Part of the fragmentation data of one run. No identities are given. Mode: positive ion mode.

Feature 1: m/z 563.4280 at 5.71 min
strong (>30%): 561.3328 560.3809 560.3056 560.2585 551.0172 528.1357 493.5996 429.1843 367.3193 365.3006 307.1547 305.1664 265.1623 221.1357 201.1053 201.0827 188.1061 186.1188 168.1043 145.1055 133.0933 86.1040

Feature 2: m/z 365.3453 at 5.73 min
strong (>30%): 363.2456 363.2080 363.1651 361.0758 349.1579 312.1346 309.1357 308.2116 307.2211 307.0851 305.2048 285.3459 279.1706 275.1947 246.7904 233.1684 214.8217 205.1300 161.0911 140.0513 135.1122 98.9845

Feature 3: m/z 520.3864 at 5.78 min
strong (>30%): 518.6151 518.3914 517.3061 502.3432 442.1894 403.2950 381.9789 372.3093 367.0900 337.1052 305.2147 267.1457 262.1632 261.8571 255.1412 229.1618 210.1221 184.0694 175.1377 174.0228 139.0942 133.0839

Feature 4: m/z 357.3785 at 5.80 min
strong (>30%): 355.2278 283.2819 282.2791
medium (5-30%): 355.2761 355.2604 340.2856 338.2805 332.1918 324.7224 320.1305 310.6659 298.2112 297.2029 295.2595 278.0405 245.2135 219.1716 208.1361 183.9690 136.1153 133.0999 114.0911

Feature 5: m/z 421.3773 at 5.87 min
strong (>30%): 419.3965 419.2428 418.3885 412.7097 404.2352 382.4384 363.3341 340.2679 297.2879 296.2942 295.2259 271.1422 255.1574 239.9725 211.0609 199.0756 155.0512 143.0964 133.0979 126.0510 117.0501 111.1138

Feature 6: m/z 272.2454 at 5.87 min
strong (>30%): 270.3174 254.2078 231.1033 214.1367 197.1904 183.1658 165.1603 159.1193 125.1299 95.0835

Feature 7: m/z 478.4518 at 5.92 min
strong (>30%): 476.7917 476.3862 476.2983 462.1370 459.2708 441.1716 439.1706 417.2458 393.1643 386.3654 368.1548 345.1898 342.3287 334.2338 282.3146 251.0003 239.1253 225.1506 213.1504 177.1054 132.0994 124.0812

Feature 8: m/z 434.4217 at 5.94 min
strong (>30%): 405.1754 386.3638 370.4530 369.1372 368.1430 351.1324 323.0749 300.3147 298.3085 287.1871 282.3144 277.2116 249.1497 224.1384 201.1163 190.1667 176.1260 154.9271 108.0802 104.0692 100.0721
medium (5-30%): 183.8584

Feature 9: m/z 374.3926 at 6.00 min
strong (>30%): 372.3675 372.3385 365.9019 357.2024 356.3379 336.1616 335.1573 331.6559 327.2707 313.3240 283.2729 268.2979 259.8230 254.2237 253.2121 224.2332 207.8266 194.8694 163.0596 115.0393 109.0966 102.0913

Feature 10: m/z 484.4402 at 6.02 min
strong (>30%): 467.3606 464.2751 416.7264 309.3177 155.0990 124.0793
medium (5-30%): 482.3023 477.1677 461.1700 433.7152 399.9258 370.1432 361.2287 360.1463 342.3014 313.1763 283.9929 221.1122 177.1084 173.0767 144.0910 97.1008

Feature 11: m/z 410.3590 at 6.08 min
strong (>30%): 395.2372 392.6910 391.2018 387.1384 380.8093 375.3031 358.7454 355.2190 352.9010 344.8756 342.8865 310.3156 306.2135 290.2782 227.0520 185.1291 180.9237 171.1080 149.1316 132.1032 96.9573 91.0500

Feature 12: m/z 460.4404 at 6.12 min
strong (>30%): 458.3375 417.2379 415.2404 412.3782 404.2311 336.1687 325.3364 318.1721 292.1223 268.3031 224.1377 196.0239 191.9991 186.8526 183.1362 176.1283 152.1089 146.0924 133.0840 132.1010 124.0775 105.0706

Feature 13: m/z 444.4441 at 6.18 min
strong (>30%): 338.3415
medium (5-30%): 426.3932 404.3155 395.2433 393.1413 371.3929 347.1602 332.2507 324.2787 294.3251 277.1029 251.0449 241.1425 237.1295 225.1581 201.0462 177.9382 175.0933 158.9287 154.0715 102.0940 101.8964

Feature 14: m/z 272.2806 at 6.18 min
strong (>30%): 270.3107 270.1864 256.2396 255.2290 254.2492 249.1502 237.2245 236.0704 219.2076 211.2056 210.0215 199.1741 192.9850 171.0900 160.1277 142.0770 130.8916 127.1101 127.0227 111.1181 96.0915 93.0684

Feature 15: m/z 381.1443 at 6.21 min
strong (>30%): 379.2407 379.1974 378.2543 373.1856 359.2129 341.2192 340.1943 339.2059 339.1505 323.2098 322.1780 309.3243 297.1711 282.1542 260.2368 205.1583 165.0298 123.0416 121.1044
medium (5-30%): 379.2924 311.1962 123.9328

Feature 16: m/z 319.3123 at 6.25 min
strong (>30%): 317.2075 151.0972
medium (5-30%): 301.1783 263.2378 257.2440 257.1706 197.1235 183.1337 169.1950 157.0825 133.0862 127.1550 91.0596

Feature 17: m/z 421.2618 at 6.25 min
strong (>30%): 341.2648
medium (5-30%): 342.2666
weak (<5%): 419.3892 419.2122 418.3652 405.1884 401.3438 393.3701 344.2776 343.2780 321.1255 280.2357 272.1100 258.2217 217.1616 204.2247 168.1121 167.0327 138.1338 129.0651 102.0994

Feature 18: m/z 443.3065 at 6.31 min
strong (>30%): 363.3079
medium (5-30%): 381.2780 365.3163 364.3134 257.2455 195.1238 133.0831
weak (<5%): 441.3011 439.7995 399.1657 364.1946 356.3754 331.6667 321.7176 299.2684 298.2667 214.2183 178.1134 131.0874 111.1117 101.0724 94.0134

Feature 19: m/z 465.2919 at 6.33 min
strong (>30%): 386.2945 385.2917
medium (5-30%): 463.2964 462.2924 457.3161 447.3311 441.2535 441.2075 428.7643 426.1761 425.1847 369.2330 311.2002 309.1883 307.2213 256.7910 227.1963 155.1158 139.0476 130.9987 124.0783 98.9865

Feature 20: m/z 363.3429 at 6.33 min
strong (>30%): 361.2878 343.2224 339.0652 334.7221 320.7620 320.3130 317.7182 315.1870 303.1467 276.8711 243.0904 214.0641 200.1612 197.1347 195.1208 183.0933 170.1101 155.1059 123.0815 119.0783 116.9728 98.1330

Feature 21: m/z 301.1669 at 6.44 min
strong (>30%): 285.1645 265.2630 248.2433 245.0677 229.1231 222.1254 222.0958 197.9962 195.1641 181.1569 167.0507 165.1272 119.0134 102.0894
medium (5-30%): 289.3300

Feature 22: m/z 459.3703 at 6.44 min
strong (>30%): 457.2843 456.9373 441.3119 431.2650 417.3075 397.3073 394.8517 379.6961 341.2086 334.8713 329.6838 326.9613 233.0651 177.1057 163.1512 155.0935 146.0926 133.1186 133.0846 131.0487 124.0792 117.0955

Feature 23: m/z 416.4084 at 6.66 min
strong (>30%): 373.2594 311.2935 132.1002 114.0900
medium (5-30%): 397.2798 397.2005 388.2167 386.9043 379.1730 343.2779 329.2253 325.2358 314.3044 304.7324 283.2629 283.0581 268.1655 206.0205 177.1137 151.0947 121.0718 112.1000

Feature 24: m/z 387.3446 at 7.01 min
strong (>30%): 385.4549 385.3357 345.3690 221.2343 161.2087 155.1480 133.1463 132.1255 131.1264 124.1284
medium (5-30%): 383.2661 368.4137 367.4432 347.4029 328.2627 277.8328 231.1277 209.1381 129.1096

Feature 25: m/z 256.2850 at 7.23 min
strong (>30%): 252.2292 237.0743 222.9979 213.2382 203.8673 189.2106 187.2225 185.0688 179.9968 173.9829 156.9930 150.0188 147.1363 144.1168 143.1721
medium (5-30%): 186.1591

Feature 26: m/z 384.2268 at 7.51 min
strong (>30%): 368.2914 348.1093 345.1987 344.3324 341.1823 322.1643 320.0824 280.0906 274.0520 273.0562 272.1413 272.0491 244.2080 101.8555
medium (5-30%): 382.4096 382.2539 380.2451 307.2957 301.1273 297.2171 290.7037 224.1678

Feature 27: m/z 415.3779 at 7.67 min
strong (>30%): 413.3245 268.2682 267.2667 131.0691 86.9111
medium (5-30%): 413.1880 407.4712 399.3173 373.0902 341.3078 325.1826 321.3076 313.2786 312.3041 311.2986 299.2578 283.2623 266.0838 186.8909 167.0302 133.0891 123.1147

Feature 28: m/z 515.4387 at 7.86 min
strong (>30%): 513.3507 513.3197 468.7534 405.8010 373.2318 353.2301 339.2859 337.3665 295.9134 251.0383 249.1091 245.0674 243.1397 239.2392 221.1393 221.0882 210.1164 188.0999 177.1124 155.0954 133.0875 102.0651

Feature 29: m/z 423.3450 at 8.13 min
strong (>30%): 421.8239 421.3662 421.2804 421.2437 406.8804 386.2425 385.2390 367.2316 345.1605 323.1935 301.2886 294.2249 279.7494 267.2469 261.1559 255.2020 247.0436 245.0053 235.1568 169.1898 147.8803 115.0346

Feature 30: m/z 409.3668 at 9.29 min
strong (>30%): 407.3274 407.2551 390.0479 367.3519 357.7182 346.0357 344.3567 318.9012 303.0926 273.0690 271.0702 266.7545 227.0353 217.0113 204.0653 171.9029 135.0496
medium (5-30%): 403.2721 344.9295 339.4140 273.1874 95.0817

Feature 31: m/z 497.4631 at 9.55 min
strong (>30%): 495.8565 495.3837 495.3775 494.8439 494.3598 481.8950 473.3184 463.7811 383.7780 381.8739 381.0188 378.2115 369.1825 359.0360 333.1648 315.0037 298.0086 260.9498 226.9554 209.0445 135.0070 91.0462

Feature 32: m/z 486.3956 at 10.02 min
strong (>30%): 483.2980 478.3408 475.8717 475.3422 443.2234 423.2466 421.0754 420.7610 418.9178 406.9358 388.2782 371.8715 311.9229 308.7292 270.9746 261.1876 233.2134 213.1502 187.1162 169.0108

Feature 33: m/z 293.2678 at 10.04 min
strong (>30%): 160.1312
medium (5-30%): 291.1462 226.9496 220.1271 162.1912 162.1380 161.1335 158.9605 140.1145 127.0873 100.0722
weak (<5%): 141.1033

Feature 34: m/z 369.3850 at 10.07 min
strong (>30%): 367.1844 367.1390 329.2383 301.2117 287.2677 260.2464 259.2419 257.2261 233.2314 219.1950 217.1990 208.8515 201.1668 193.8367 164.1435 162.1354 161.1281 149.9880 149.1313 129.0624 125.1295 109.0989

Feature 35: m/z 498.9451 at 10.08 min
strong (>30%): 226.9520
medium (5-30%): 497.3991 497.3636 496.4142 496.2325 495.3905 478.3316 466.3124 465.3331 464.8396 457.3356 433.3531 362.9337 308.7184 294.9344 270.9776 264.2711 227.0005 216.9234 158.9607
weak (<5%): 488.2936

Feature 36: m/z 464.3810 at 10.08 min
strong (>30%): 462.4270 462.1575 461.4305 461.3920 420.8912 405.7961 353.2592 320.2263 292.2100 243.9404 242.9281 226.9476 186.0233 135.0036
medium (5-30%): 462.3386

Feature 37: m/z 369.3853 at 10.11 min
strong (>30%): 366.7614 337.7092 313.2841 302.2209 301.1321 259.2456 247.2336 229.2011 214.9930 203.1769 200.1546 163.1454 162.1394 161.1371 149.1288 147.1109 137.1316 135.1171 131.0778 125.1290 123.1185 119.0867

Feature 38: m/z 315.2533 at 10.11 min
strong (>30%): 311.3392 288.6995 225.7727 198.7690 193.0754 183.0844 153.0844 151.0793 104.0183 88.8678

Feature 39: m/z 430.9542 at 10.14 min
strong (>30%): 226.9603 158.9710
medium (5-30%): 429.4084 429.3316 429.2854 429.1741 428.7702 428.3252 428.2099 393.0398 387.2691 312.3098 311.3047 309.2994 243.9424 229.2294 227.9626 209.0597 126.9810

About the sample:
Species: Homo sapiens
Mass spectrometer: maXis
Preparation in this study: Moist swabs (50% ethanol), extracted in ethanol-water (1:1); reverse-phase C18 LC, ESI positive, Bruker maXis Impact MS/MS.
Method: electrospray ionization (positive), C18 reverse phase, maXis Impact
Extract: ethanol-water (1:1)
Material: skin swab
Clinical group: healthy
Title: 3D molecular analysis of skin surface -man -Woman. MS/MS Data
